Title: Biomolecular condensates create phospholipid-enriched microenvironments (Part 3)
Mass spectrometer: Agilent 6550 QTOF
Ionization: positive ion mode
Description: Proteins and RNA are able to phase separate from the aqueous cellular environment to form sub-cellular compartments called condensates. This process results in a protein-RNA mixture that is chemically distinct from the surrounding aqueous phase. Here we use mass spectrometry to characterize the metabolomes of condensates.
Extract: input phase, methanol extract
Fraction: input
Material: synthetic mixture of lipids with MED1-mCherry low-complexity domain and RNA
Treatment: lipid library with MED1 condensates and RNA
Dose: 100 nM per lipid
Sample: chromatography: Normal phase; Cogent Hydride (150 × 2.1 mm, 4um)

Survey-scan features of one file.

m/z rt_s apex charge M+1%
297.241 520 1.5e4 - -
257.177 520 1.3e4 - -
256.263 520 1.2e4 - -
181.122 520 1.1e4 - -
163.075 520 1.1e4 - -
259.198 520 1.1e4 - -
428.266 520 1.1e4 - -
339.339 520 9.9e3 - -
95.085 520 9.4e3 - -
279.194 520 8.5e3 - -
232.154 520 8.5e3 - -
337.211 520 7.1e3 - -
292.191 521 3.2e4 - -
261.085 521 2.7e4 - -
154.086 521 2.4e4 - -
415.212 521 2.1e4 - -
269.211 521 1.9e4 - -
342.227 521 1.7e4 - -
313.237 521 1.6e4 - -
222.148 521 1.5e4 - -
271.193 521 1.4e4 - -
228.232 521 1.3e4 - -
303.269 521 1.2e4 - -
299.225 521 1.2e4 - -
284.295 521 1.2e4 - -
301.239 521 1.1e4 - -
328.213 521 1.1e4 - -
243.195 521 1.1e4 - -
341.304 521 1.0e4 - -
250.181 521 1.0e4 - -
195.108 521 9.3e3 - -
198.151 521 9.2e3 - -
275.256 521 8.9e3 - -
583.415 521 8.6e3 - -
305.273 521 8.0e3 - -
295.199 522 4.8e4 - -
238.144 522 3.1e4 - -
338.342 522 2.9e4 - -
792.629 522 2.9e4 1 56
255.195 522 1.8e4 - -
199.169 522 1.7e4 - -
276.193 522 1.7e4 - -
285.241 522 1.5e4 - -
283.264 522 1.5e4 - -
195.137 522 1.4e4 - -
327.256 522 1.3e4 - -
215.128 522 1.2e4 - -
229.179 522 9.9e3 - -
313.146 522 9.3e3 - -
64.015 522 8.7e3 - -
302.197 523 3.7e4 - -
279.160 523 2.9e4 1 27
791.562 523 1.7e4 2 70
89.035 523 1.3e4 - -
824.485 523 9.5e3 - -
386.255 523 8.8e3 - -
211.132 523 8.7e3 - -
215.165 523 8.2e3 - -
196.135 523 7.5e3 - -
100.050 524 3.4e4 - -
227.200 524 2.5e4 - -
235.130 524 1.1e4 - -
253.179 524 1.0e4 - -
246.171 524 9.9e3 - -
153.093 524 9.5e3 - -
167.080 524 8.4e3 - -
372.242 524 8.0e3 - -
169.170 525 3.8e4 - -
148.061 525 3.5e4 - -
249.222 525 2.0e4 - -
269.247 525 2.0e4 - -
217.083 525 1.8e4 - -
141.091 525 7.6e3 - -
270.172 525 6.9e3 - -
330.264 525 6.7e3 - -
149.060 526 1.9e4 - -
327.208 526 1.5e4 - -
236.097 526 1.1e4 - -
275.237 526 1.1e4 - -
301.229 526 1.0e4 - -
265.215 526 7.7e3 - -
146.045 527 2.2e4 - -
363.164 527 1.9e4 - -
161.096 527 1.8e4 - -
289.251 527 1.5e4 - -
229.143 527 1.1e4 - -
273.179 527 1.0e4 - -
426.288 527 1.0e4 - -
227.128 527 7.8e3 - -
172.097 527 7.3e3 - -
277.104 528 4.0e4 - -
206.078 528 2.1e4 - -
236.166 528 1.6e4 - -
205.159 528 1.2e4 - -
622.444 528 1.2e4 - -
270.249 528 6.1e3 - -
58.064 529 1.2e4 - -
148.097 529 8.1e3 - -
181.051 529 7.7e3 - -
281.138 529 7.3e3 - -
406.014 529 6.5e3 - -
580.131 529 6.1e3 - -
149.023 530 3.3e4 - -
144.066 530 2.2e4 - -
323.185 530 1.7e4 - -
249.185 530 1.2e4 - -
327.289 530 1.1e4 - -
318.157 530 8.4e3 - -
342.303 530 6.6e3 - -
298.204 530 6.1e3 - -
230.142 530 5.8e3 - -
363.250 530 5.7e3 - -
342.060 531 1.0e4 - -
302.039 531 9.5e3 - -
291.158 531 9.0e3 - -
185.117 531 9.0e3 - -
290.124 532 3.7e4 1 21
257.211 532 1.2e4 - -
296.201 532 7.2e3 - -
171.108 532 6.2e3 - -
202.180 532 6.0e3 - -
155.082 533 3.3e4 - -
287.232 533 1.9e4 - -
259.158 533 9.5e3 - -
226.075 533 8.8e3 - -
305.272 533 8.7e3 - -
329.272 533 7.8e3 - -
278.257 533 7.7e3 - -
634.076 533 7.5e3 - -
276.160 533 6.7e3 - -
103.060 533 5.7e3 - -
207.133 533 5.5e3 - -
777.547 533 5.3e3 - -
102.091 534 2.0e4 - -
309.172 534 1.8e4 - -
191.105 534 1.2e4 - -
324.216 534 1.2e4 - -
444.225 534 1.0e4 - -
612.093 534 7.6e3 - -
42.032 534 6.8e3 - -
166.093 534 6.0e3 - -
385.333 534 5.3e3 - -
193.123 534 5.1e3 - -
426.213 535 2.9e4 1 28
410.219 535 2.4e4 1 25
269.139 535 2.1e4 - -
190.091 535 1.3e4 - -
235.169 536 1.8e4 - -
391.284 536 1.5e4 - -
253.143 536 1.2e4 - -
212.022 536 8.1e3 - -
234.186 536 7.5e3 - -
228.201 536 6.7e3 - -
183.076 536 6.6e3 - -
183.138 536 5.3e3 - -
215.067 537 2.2e4 - -
283.225 537 1.8e4 - -
356.244 537 8.3e3 - -
330.266 537 6.6e3 - -
296.205 537 6.6e3 - -
240.161 537 4.9e3 - -
207.173 537 4.8e3 - -
120.065 538 2.9e4 - -
104.070 538 1.0e4 - -
813.574 538 9.8e3 2 82
376.212 538 9.2e3 - -
474.270 538 9.2e3 - -
303.199 538 8.1e3 - -
412.236 538 8.1e3 - -
216.125 538 7.1e3 - -
147.077 538 6.9e3 - -
254.145 538 6.5e3 - -
396.243 538 6.1e3 - -
295.262 538 5.7e3 - -
214.185 538 5.0e3 - -
208.170 539 2.0e4 - -
238.225 539 1.1e4 - -
111.044 539 9.8e3 - -
273.208 539 9.0e3 - -
265.214 539 8.4e3 - -
197.119 539 7.4e3 - -
371.005 539 7.2e3 - -
430.249 539 7.1e3 - -
286.239 539 7.0e3 - -
301.143 539 6.8e3 - -
337.211 539 6.5e3 - -
353.304 539 6.1e3 - -
73.075 539 6.0e3 - -
286.273 539 5.6e3 - -
214.121 539 5.4e3 - -
179.107 539 5.3e3 - -
169.123 539 5.0e3 - -
740.464 540 3.3e4 1 37
224.128 540 2.5e4 - -
332.184 540 1.8e4 - -
307.200 540 1.4e4 - -
224.209 540 1.4e4 - -
379.250 540 1.0e4 - -
308.187 540 1.0e4 - -
365.243 540 9.8e3 - -
355.320 540 8.7e3 - -
251.130 540 8.2e3 - -
208.132 540 8.2e3 - -
355.236 540 6.8e3 - -
166.090 540 6.6e3 - -
139.084 540 6.2e3 - -
357.304 540 6.2e3 - -
156.077 540 6.2e3 - -
316.178 540 5.9e3 - -
424.248 540 5.8e3 - -
242.218 540 5.6e3 - -
247.130 540 5.5e3 - -
219.100 541 2.4e4 - -
285.208 541 1.5e4 - -
153.063 541 1.1e4 - -
406.235 541 1.1e4 - -
359.184 541 1.0e4 - -
299.161 541 9.5e3 - -
278.259 541 6.9e3 - -
261.084 541 6.2e3 - -
333.315 541 6.2e3 - -
162.004 541 5.9e3 - -
337.234 541 5.7e3 - -
340.216 541 5.5e3 - -
157.059 541 4.8e3 - -
711.014 542 1.0e4 - -
178.107 542 7.5e3 - -
327.079 542 6.0e3 - -
399.248 542 6.0e3 - -
213.185 543 2.2e4 - -
341.273 543 1.0e4 - -
713.012 543 1.0e4 - -
376.993 543 9.4e3 - -
709.017 543 8.9e3 - -
330.257 543 6.8e3 - -
459.270 543 6.5e3 - -
413.275 543 6.3e3 - -
298.278 543 5.8e3 - -
364.099 544 1.7e4 - -
334.173 544 1.4e4 - -
335.147 544 1.3e4 - -
489.133 544 8.0e3 - -
374.363 544 7.3e3 - -
204.120 544 6.1e3 - -
299.184 544 6.0e3 - -
369.335 544 6.0e3 - -
647.102 544 5.7e3 - -
474.960 544 5.6e3 - -
256.233 544 5.1e3 - -
72.044 545 1.9e4 - -
253.044 545 1.8e4 - -
257.171 545 1.4e4 - -
264.240 545 7.1e3 - -
399.253 545 5.9e3 - -
316.255 545 5.4e3 - -
280.257 545 5.2e3 - -
137.061 545 5.1e3 - -
191.143 545 4.9e3 - -
402.234 546 4.4e4 1 22
313.195 546 1.9e4 - -
267.124 546 1.6e4 - -
407.190 546 1.4e4 - -
185.153 546 1.2e4 - -
188.075 546 8.9e3 - -
358.222 546 8.7e3 - -
248.091 546 6.6e3 - -
201.112 546 6.2e3 - -
218.138 546 6.1e3 - -
137.096 546 5.9e3 - -
266.138 546 5.9e3 - -
250.223 546 5.3e3 - -
365.133 546 4.5e3 - -
674.463 547 2.9e4 - -
289.115 547 1.3e4 - -
257.169 547 1.3e4 - -
289.141 547 7.3e3 - -
184.047 547 7.0e3 - -
169.123 547 5.5e3 - -
385.260 547 5.5e3 - -
288.219 547 5.3e3 - -
339.339 548 7.6e3 - -
707.018 548 7.4e3 - -
263.124 548 7.1e3 - -
275.122 548 6.1e3 - -
341.241 548 6.1e3 - -
344.226 548 5.4e3 - -
204.117 548 5.3e3 - -
323.295 548 4.7e3 - -
255.123 549 2.8e4 - -
703.022 549 1.5e4 1 54
346.332 549 1.4e4 - -
357.266 549 7.9e3 - -
251.127 550 1.2e4 - -
235.059 550 1.2e4 - -
258.242 550 9.5e3 - -
353.340 550 4.5e3 - -
341.197 551 1.4e4 - -
641.108 551 1.3e4 - -
575.549 551 1.2e4 - -
347.332 551 6.7e3 - -
427.369 551 4.6e3 - -
353.012 552 3.5e4 - -
399.107 552 2.5e4 - -
701.022 552 1.9e4 1 48
573.535 552 1.1e4 - -
411.285 552 1.0e4 - -
524.022 552 1.0e4 1 52
301.213 552 9.7e3 - -
794.995 552 7.4e3 - -
796.992 552 6.9e3 - -
706.453 552 6.0e3 - -
276.268 552 4.9e3 - -
414.283 552 4.8e3 - -
220.145 553 3.9e4 - -
238.152 553 3.8e4 - -
220.170 553 2.0e4 - -
239.163 553 1.6e4 - -
561.533 553 1.1e4 - -
1047.034 553 1.0e4 1 56
523.023 553 7.5e3 - -
1045.037 553 7.0e3 - -
231.159 553 6.0e3 - -
285.136 553 5.9e3 - -
208.047 553 5.5e3 - -
399.352 553 5.2e3 - -
346.258 553 5.1e3 - -
233.115 553 4.8e3 - -
835.587 553 4.6e3 - -
150.076 554 2.0e4 - -
559.520 554 2.0e4 1 47
370.253 554 1.7e4 - -
675.466 554 1.3e4 - -
139.087 554 1.3e4 - -
593.489 554 1.0e4 - -
336.236 554 9.7e3 - -
329.239 554 9.5e3 - -
371.289 554 8.1e3 - -
292.226 554 5.8e3 - -
643.106 554 5.8e3 - -
397.340 554 5.3e3 - -
659.195 554 4.5e3 - -
547.519 555 4.2e4 1 39
185.092 555 3.6e4 - -
369.306 555 8.4e3 - -
372.996 555 7.8e3 - -
289.142 555 5.8e3 - -
284.225 555 5.3e3 - -
344.230 555 5.0e3 - -
240.163 555 4.9e3 - -
370.330 555 4.4e3 - -
262.180 556 1.7e4 - -
125.071 556 1.6e4 - -
412.279 556 1.4e4 - -
371.257 556 1.2e4 - -
111.053 556 9.3e3 - -
385.305 556 7.5e3 - -
156.077 556 4.7e3 - -
318.301 557 3.7e4 1 29
719.010 557 1.2e4 - -
721.006 557 1.1e4 2 64
343.226 557 1.0e4 - -
242.179 557 6.6e3 - -
337.228 557 5.6e3 - -
262.251 557 5.1e3 - -
335.233 558 4.3e4 - -
545.504 558 3.1e4 1 38
533.503 558 2.9e4 1 44
122.094 558 2.7e4 - -
473.265 558 2.4e4 - -
371.001 558 2.2e4 - -
197.154 558 1.8e4 - -
262.105 558 1.4e4 - -
348.185 558 1.4e4 - -
249.073 558 1.1e4 - -
145.097 558 9.8e3 - -
343.257 558 9.5e3 - -
264.196 558 8.4e3 - -
119.087 558 6.3e3 - -
399.248 558 6.0e3 - -
385.333 558 4.9e3 - -
173.092 559 4.4e4 - -
106.049 559 2.9e4 - -
565.458 559 2.2e4 - -
283.200 559 1.9e4 - -
210.132 559 1.9e4 - -
245.064 559 1.5e4 - -
332.110 559 1.3e4 - -
461.359 559 1.2e4 - -
355.291 559 1.1e4 - -
399.321 559 7.1e3 - -
413.337 559 6.0e3 - -
125.093 559 5.6e3 - -
180.138 559 5.5e3 - -
138.091 560 3.0e4 - -
446.260 560 3.0e4 - -
784.490 560 1.8e4 - -
86.060 560 1.5e4 - -
146.081 561 2.0e4 - -
342.015 561 1.1e4 - -
505.473 563 4.8e4 - -
